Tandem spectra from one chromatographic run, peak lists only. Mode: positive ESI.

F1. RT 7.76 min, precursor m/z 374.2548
Ion m/z,relative abundance
81.0781,5
95.0904,27
105.0724,5
107.0904,8
109.0703,6
109.1049,36
111.0833,7
119.0877,11
121.1045,9
123.1183,20
131.0040,42
133.1043,8
135.1208,12
147.1184,17
149.0143,56
149.1355,10
151.1497,6
153.1329,5
161.1332,7
163.1467,7
167.0244,57
175.1494,12
177.1565,5
193.1655,5
197.1212,7
223.0466,23
245.2288,10
246.2296,11
263.2346,47
264.2390,9
284.2715,6
319.1920,21
337.2040,100
337.2669,11
338.2048,21
355.2122,15

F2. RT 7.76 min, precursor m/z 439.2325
Ion m/z,relative abundance
95.0902,2
98.9799,2
121.1027,2
123.0526,4
124.0425,2
133.1050,3
149.0196,4
167.0282,3
187.1574,2
205.0901,2
319.1924,27
320.1964,7
321.2051,3
337.2033,100
338.2063,14
339.2077,3
355.2148,14
356.2164,4
360.2299,2

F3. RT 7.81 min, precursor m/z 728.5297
Ion m/z,relative abundance
89.0660,2
133.0853,2
184.0731,14
373.1744,2
377.2635,100
378.2644,11
542.4797,3
725.5771,2

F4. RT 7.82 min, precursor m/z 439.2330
Ion m/z,relative abundance
123.0443,7
135.1193,10
137.0614,8
140.9882,6
175.1229,4
193.0907,5
197.0736,6
266.2754,5
319.1927,30
337.0841,5
337.2011,100
338.2080,32
339.1933,7
339.2430,5
355.2185,12
356.2002,5
360.2100,6

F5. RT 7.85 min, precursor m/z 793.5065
Ion m/z,relative abundance
128.0684,2
184.0790,6
319.1927,14
320.1923,3
337.2039,80
338.2080,10
339.2034,4
355.2177,7
356.2148,5
377.2683,10
378.2715,5
393.2299,100
394.2325,16
435.2234,3
437.1791,4
439.1398,2
439.2335,32
440.2359,7
441.2902,2

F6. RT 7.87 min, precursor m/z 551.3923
Ion m/z,relative abundance
112.0334,3
123.0798,4
123.1153,5
149.0151,9
149.1186,5
161.1352,7
163.1479,7
167.0256,5
174.0558,4
175.1586,5
184.0751,4
197.0760,6
197.1192,29
206.1296,7
215.1073,4
223.0429,4
243.1393,6
245.2258,7
263.2346,12
264.2376,7
267.1208,4
319.1919,11
337.2009,52
337.2735,14
338.2071,21
338.2780,9
339.2045,5
355.2139,15
360.2218,5
374.2580,100
374.7563,21
375.2424,6
376.2513,5
393.2332,13
394.2317,4
551.3953,4

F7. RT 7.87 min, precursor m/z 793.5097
Ion m/z,relative abundance
147.1039,7
181.1291,2
184.0790,11
185.0780,4
319.1938,13
320.1957,3
320.2283,3
325.2340,2
337.2022,77
338.2068,13
339.1992,4
354.1843,3
355.2101,12
356.2142,7
363.2189,3
369.1685,2
377.2673,12
386.2084,3
393.2285,100
393.8486,2
394.1823,3
394.2324,21
421.2130,2
437.1965,5
437.2724,3
439.2351,34
440.2299,6
441.2236,3
441.2477,4
441.3130,3
442.2242,3
605.5410,4
606.5541,4
625.3249,2
655.4448,3
776.4336,2

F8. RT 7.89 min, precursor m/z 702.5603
Ion m/z,relative abundance
135.0058,2
169.1249,2
184.0751,94
185.0560,4
185.0780,3
186.0827,4
204.1409,2
259.1780,2
277.1015,2
291.1640,3
337.1973,2
347.1330,3
347.1952,5
348.2859,100
349.1504,2
349.2259,3
349.2916,23
354.1167,2
371.0410,3
377.2645,51
378.2713,16
379.2799,3
441.2917,2
484.2256,3
489.2710,2
546.7476,2
561.3347,2
583.1381,2

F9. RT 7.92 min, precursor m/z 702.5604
Ion m/z,relative abundance
104.1119,6
115.0846,3
125.0050,3
135.0117,2
139.0862,3
145.1281,3
168.0695,3
177.1145,2
184.0757,100
185.0762,5
195.0086,2
213.1118,5
347.2012,5
348.2891,33
349.1562,2
349.2127,4
349.2907,7
377.2711,17
379.1783,3
383.2080,3
391.2066,2
450.3352,2
612.3867,2
628.0440,3

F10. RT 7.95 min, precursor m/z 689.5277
Ion m/z,relative abundance
101.0634,3
133.0916,4
135.0092,3
147.0044,3
177.1184,3
228.9750,3
275.2726,4
282.0876,3
317.1749,7
331.2221,3
333.2399,3
335.1672,6
335.2533,31
336.2163,3
336.2546,11
337.1528,4
337.2559,5
375.2765,4
377.2663,100
378.2700,18
379.2303,3
379.2649,7
380.2826,3
403.9748,3
686.4393,3

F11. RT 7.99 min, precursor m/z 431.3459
Ion m/z,relative abundance
95.0872,6
120.0864,3
123.0832,10
135.0875,3
146.0967,3
150.1288,3
151.0450,3
151.0773,100
152.0824,15
163.1625,4
201.0443,4
331.0526,3
337.1993,4

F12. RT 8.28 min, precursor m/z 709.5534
Ion m/z,relative abundance
86.1027,7
131.1104,6
136.0957,7
153.1331,6
175.0378,7
177.1055,6
184.0734,35
185.0848,6
216.0970,8
240.9267,7
265.1130,12
265.1404,6
281.0795,6
287.1928,12
295.1535,6
308.9082,5
321.2022,8
335.1838,5
349.2093,12
350.2090,23
351.1410,7
351.2320,13
352.2189,6
353.2253,8
353.2641,100
354.2684,23
355.1411,7
355.2637,7
376.2651,6
377.2765,6
379.2771,77
380.2785,17
457.2037,5
575.3157,5

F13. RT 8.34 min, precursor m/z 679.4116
Ion m/z,relative abundance
131.0629,8
137.0589,5
147.1008,5
184.0770,6
189.0892,6
241.1028,6
251.1369,5
293.1917,7
305.1266,5
313.1654,5
316.0774,5
321.1258,10
323.1409,13
323.1887,7
325.1727,14
325.2122,25
326.0059,6
335.1693,5
379.2763,8
389.2610,6
435.1799,7
563.3303,6
622.0278,7
676.4817,6
677.3927,8
679.4100,100

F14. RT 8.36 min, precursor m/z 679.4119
Ion m/z,relative abundance
89.0669,2
133.0860,2
161.0905,2
172.1002,2
181.0812,1
184.0693,2
219.1736,1
226.8858,1
269.0737,1
277.0770,2
279.1225,2
321.2385,2
323.1794,2
325.2091,72
326.2161,9
337.2135,3
338.2053,2
379.2784,4
415.1707,2
677.3921,3
679.4156,100

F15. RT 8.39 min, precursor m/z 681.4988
Ion m/z,relative abundance
184.0727,5
307.2274,3
325.2095,100
326.2179,15
379.2932,2
679.4143,10
679.5001,4

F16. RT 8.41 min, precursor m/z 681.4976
Ion m/z,relative abundance
136.0815,4
147.1070,6
168.1122,4
169.0809,4
177.1203,9
184.0767,6
189.1201,4
197.0675,4
217.1420,5
226.9568,4
237.1122,4
265.2503,4
275.1974,4
279.2271,4
323.1454,5
323.1988,4
325.1659,6
325.2106,100
326.2132,9
327.2200,6
339.1609,4
375.2211,4
379.2811,10
380.2837,7
381.1697,4
419.3154,4
528.2420,4
622.0222,5
626.4338,5
679.4234,27
679.5280,4
681.4984,4

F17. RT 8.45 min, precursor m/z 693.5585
Ion m/z,relative abundance
177.1081,3
178.1182,3
184.0735,12
191.1034,3
191.1309,4
226.9507,3
242.0678,3
247.0220,3
262.2556,3
267.1155,2
270.9790,2
289.2503,3
303.2272,3
325.2127,3
326.2071,3
337.1316,2
337.2693,100
338.2726,19
339.1496,3
339.2728,4
359.2127,3
364.8527,3
369.1685,3
377.2571,9
379.2810,53
380.2838,13
383.1620,3
552.2628,3
560.7501,3

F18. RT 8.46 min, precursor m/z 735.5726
Ion m/z,relative abundance
101.0634,4
131.1051,4
133.0902,10
145.1227,5
169.0826,3
173.1537,6
175.1006,4
184.0735,100
185.0783,10
191.1275,6
197.0771,5
205.2174,3
237.1396,3
242.1922,4
378.2826,5
379.2821,19
409.2315,6
619.3830,3
689.3849,3
713.9866,3
733.5031,3

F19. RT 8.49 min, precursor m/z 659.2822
Ion m/z,relative abundance
89.0563,5
133.0892,11
135.0054,4
147.1056,7
162.0543,5
205.0239,4
221.1132,5
315.2540,4
355.2156,4
478.8290,4
527.1882,4
537.2050,4
544.2700,4
582.2319,4
583.1205,4
583.2509,9
659.2834,100

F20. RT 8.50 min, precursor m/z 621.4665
Ion m/z,relative abundance
148.0019,9
155.0394,10
157.1289,8
193.1329,8
216.0667,7
266.2144,10
289.1387,8
290.9315,9
291.1092,11
306.1698,9
309.1643,7
309.2313,11
337.2322,81
337.2675,13
338.2355,28
339.2412,8
361.1907,9
413.9685,8
447.2755,9
475.9919,11
477.9910,34
493.2029,10
540.0070,26
619.3471,8
621.4649,100

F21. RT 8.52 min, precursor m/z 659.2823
Ion m/z,relative abundance
109.1101,3
126.0591,3
133.0921,3
137.1308,4
203.0941,3
299.3051,3
308.9550,3
329.1870,2
343.1753,2
345.2561,3
377.1559,3
394.0745,3
410.8260,3
459.2962,3
475.2670,3
526.3066,2
527.1966,5
583.2427,3
624.3727,3
659.2822,100

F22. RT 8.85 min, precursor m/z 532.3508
Ion m/z,relative abundance
161.0876,15
182.8920,15
193.0838,14
222.9078,12
235.0947,15
237.1033,16
240.9223,19
263.0403,19
319.1075,32
327.2195,19
375.1666,100
376.1692,28
377.1708,14
429.2448,13
431.2288,19
473.3594,20
487.2949,23
488.2822,14

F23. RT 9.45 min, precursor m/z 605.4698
Ion m/z,relative abundance
108.0600,3
121.0621,5
135.0061,3
142.0740,3
161.1353,4
173.1566,4
177.0561,3
203.1748,6
277.1430,5
293.1434,3
307.1619,3
307.2237,41
308.2249,9
309.2334,4
321.1220,3
321.2413,23
322.2416,7
332.8892,4
503.3078,4
505.2928,3
602.3742,3
603.3440,3
605.4755,100

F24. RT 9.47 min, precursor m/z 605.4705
Ion m/z,relative abundance
109.1064,3
121.0317,2
121.1041,2
137.0638,3
154.0767,3
158.9640,3
177.0582,2
179.1055,2
219.2029,2
240.9153,3
250.1635,2
252.2668,3
272.9716,2
285.1354,2
307.2214,46
308.2271,7
321.2378,27
322.2392,5
323.2399,3
323.8703,2
352.9308,2
374.9212,3
389.3396,2
449.2825,2
493.2094,2
603.4592,3
605.4749,100

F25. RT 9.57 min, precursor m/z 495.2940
Ion m/z,relative abundance
90.9812,7
177.0897,6
193.0836,6
226.9494,5
252.8747,6
328.2794,6
330.8885,8
391.2086,6
485.9567,6
493.2607,6
495.2931,100

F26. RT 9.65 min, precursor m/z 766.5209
Ion m/z,relative abundance
87.0520,4
120.9629,5
133.0924,6
146.9887,5
159.1484,7
172.1172,7
173.1097,4
177.1152,14
179.0678,5
184.0760,100
185.0784,21
187.1181,6
188.1220,5
191.1284,13
193.0825,7
195.0119,4
197.0882,4
199.0878,5
203.1662,8
205.1449,4
213.1070,10
244.2075,5
291.1581,5
309.1562,10
327.1852,5
358.8543,5
359.0372,9
379.1693,5
385.2568,5
399.2635,4
439.2636,5
531.3423,5
625.5149,8
626.5162,5
627.5215,8
723.5076,5

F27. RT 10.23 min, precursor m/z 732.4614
Ion m/z,relative abundance
135.0058,7
137.0589,5
144.0806,6
146.0633,5
161.1115,6
163.0791,5
164.9221,5
167.0675,5
179.0767,6
184.0745,100
185.0789,6
191.1243,6
221.1241,6
226.9502,17
245.0437,5
249.1067,6
270.9821,10
293.1636,6
297.1787,5
343.2025,5
365.1963,6
392.8787,6
460.3816,6
467.3212,5
483.3701,6
528.4116,5
608.3646,5

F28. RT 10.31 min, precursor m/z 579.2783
Ion m/z,relative abundance
104.9974,36
121.0677,5
153.0989,5
158.9619,7
162.0526,5
164.9206,8
177.0865,5
282.2827,4
299.3013,6
335.2932,4
351.1326,5
383.2830,14
398.8707,7
443.3092,100
444.3112,24

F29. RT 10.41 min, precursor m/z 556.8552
Ion m/z,relative abundance
135.0023,17
137.0558,24
181.0489,17
216.9222,100
226.9522,42
239.1383,27
251.1233,30
253.1022,25
255.1504,19
303.1298,18
398.8723,19
399.8397,18
446.9475,17
455.4241,18
509.3788,20

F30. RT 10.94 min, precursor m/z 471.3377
Ion m/z,relative abundance
85.1066,5
104.9953,100
123.0430,5
132.9827,6
135.0052,13
153.0947,5
159.0394,6
200.9565,10
211.1039,7
239.1257,5
243.0135,6
253.1407,6
261.1028,5
266.1611,6
298.1749,6
329.1213,6
411.3223,15
471.3390,32

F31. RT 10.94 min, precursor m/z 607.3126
Ion m/z,relative abundance
104.9974,16
118.1218,6
119.0133,5
148.9309,6
158.9721,11
163.0702,5
176.0764,5
179.0667,7
179.1090,7
193.0805,6
195.0947,6
197.1265,5
200.9536,23
206.1125,6
226.9555,5
233.0442,6
255.2308,7
270.9771,14
283.2698,6
295.0714,5
295.1501,11
345.2344,5
395.1751,7
411.3165,5
471.2098,6
471.3389,100
472.3445,22
473.3425,10
604.6088,10

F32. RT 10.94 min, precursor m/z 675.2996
Ion m/z,relative abundance
134.0285,6
134.9907,5
146.0672,5
151.0760,10
158.9662,10
179.0674,6
181.0844,7
200.9544,7
203.0714,6
221.0855,8
226.9523,7
270.9805,11
287.0048,5
324.2004,10
349.2577,5
391.2387,6
443.2557,5
471.3412,100
472.3457,20
472.4528,5
473.3517,12
539.3314,11
563.3205,5
612.4256,6
672.5408,7
673.4433,6
673.5601,6

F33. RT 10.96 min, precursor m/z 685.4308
Ion m/z,relative abundance
96.0907,6
135.0029,16
137.0582,12
143.0244,7
147.1144,6
155.0667,6
177.1901,6
193.0799,6
226.1555,6
226.9625,6
237.1155,13
251.1262,7
253.1486,7
265.1726,6
267.1204,6
274.9617,6
291.1838,7
308.1443,6
324.2057,21
325.1649,6
325.2003,5
336.2708,5
339.1747,6
383.2051,5
414.9369,6
415.2173,6
426.8618,5
429.2431,6
479.0203,6
583.5168,6
615.4317,6
617.4705,10
683.4309,7
685.4254,100

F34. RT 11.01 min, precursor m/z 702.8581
Ion m/z,relative abundance
119.0858,6
135.0042,6
158.9718,10
184.0787,6
193.0843,6
226.9508,100
251.0856,5
298.0331,5
299.1800,5
336.2445,5
341.2113,5
362.9246,18
380.2096,9
395.1837,6
612.5784,5

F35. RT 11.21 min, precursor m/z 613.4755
Ion m/z,relative abundance
123.0443,6
134.0114,7
135.0037,49
139.0737,6
181.0855,6
182.0797,6
182.1615,6
195.1038,9
196.0682,6
202.9906,9
204.9867,6
205.0417,11
206.0420,7
207.1387,6
219.0592,6
223.0963,14
237.1129,12
255.2300,7
261.0153,7
267.1350,6
270.9757,23
272.9860,6
283.2579,19
329.1555,6
381.0478,6
610.4364,8
613.4769,100

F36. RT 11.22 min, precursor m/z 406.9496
Ion m/z,relative abundance
97.0320,6
134.0193,6
135.0059,100
142.9368,6
147.0019,5
177.0918,5
197.0804,6
197.1048,6
205.0130,6
205.0465,8
205.0767,5
223.0965,6
226.0124,6
237.1064,13
237.1461,5
251.1213,10
270.9774,7
277.1439,5
284.2840,6
293.1435,6
333.1692,6
405.2266,6
405.2588,6

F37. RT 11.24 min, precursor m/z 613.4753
Ion m/z,relative abundance
91.0576,7
118.9774,5
134.0336,4
135.0042,30
136.0191,7
173.0216,4
179.0655,5
181.0802,8
193.0825,5
195.1033,7
197.0735,4
203.0249,10
203.1796,4
205.0909,5
207.0332,5
226.9536,12
235.1249,4
237.1070,6
252.0957,4
270.9778,32
272.9769,5
283.2654,15
284.2725,4
300.2599,5
311.2928,9
324.2008,5
334.2458,5
411.1392,5
423.2155,5
526.2866,5
550.3916,5
613.4734,100

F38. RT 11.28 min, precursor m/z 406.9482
Ion m/z,relative abundance
123.0468,4
123.0872,4
125.0576,4
132.9895,4
134.0158,4
135.0045,100
135.1021,4
136.0090,5
153.0518,4
193.0759,4
207.1011,7
209.0799,4
235.0926,4
235.1313,4
237.1108,13
263.0930,4
268.1264,4
270.9790,4
281.1758,4
319.2010,5
340.1427,4
348.2334,4
351.1711,6
389.1354,5
405.1604,4
405.3245,4

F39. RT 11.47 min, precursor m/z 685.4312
Ion m/z,relative abundance
123.0831,7
137.0587,6
138.0634,6
153.0611,6
163.0010,5
193.0827,12
211.1255,6
223.1271,7
226.9595,7
242.1454,6
253.1422,8
270.9781,12
351.1873,6
392.2767,6
411.2010,11
415.0201,6
619.4422,5
685.4355,100

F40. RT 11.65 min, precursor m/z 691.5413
Ion m/z,relative abundance
123.0475,10
135.0072,5
136.0081,6
158.9677,4
165.0807,6
166.0642,4
190.0316,5
191.1041,7
217.0477,6
226.9541,11
237.1130,5
270.9786,7
285.0312,6
285.2401,5
287.0394,5
287.0855,6
295.1489,9
311.1010,4
337.0720,4
341.1531,9
349.2040,7
352.9321,5
353.2647,8
354.2756,6
361.2596,5
363.1739,6
364.2759,6
377.2986,6
385.2493,6
689.5102,6
691.5465,100

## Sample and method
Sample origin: Mus musculus
Instrument: maXis 4G
Preparation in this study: Samples extracted with methanol-water (7:3) with sulfadimethoxine internal standard; reverse phase C18 LC-MS on a maXis qTOF, positive electrospray.
Extract: methanol-water (7:3)
Material: feces
Treatment: PLT bile acid gavage
Study: Bile acids gavage experiment
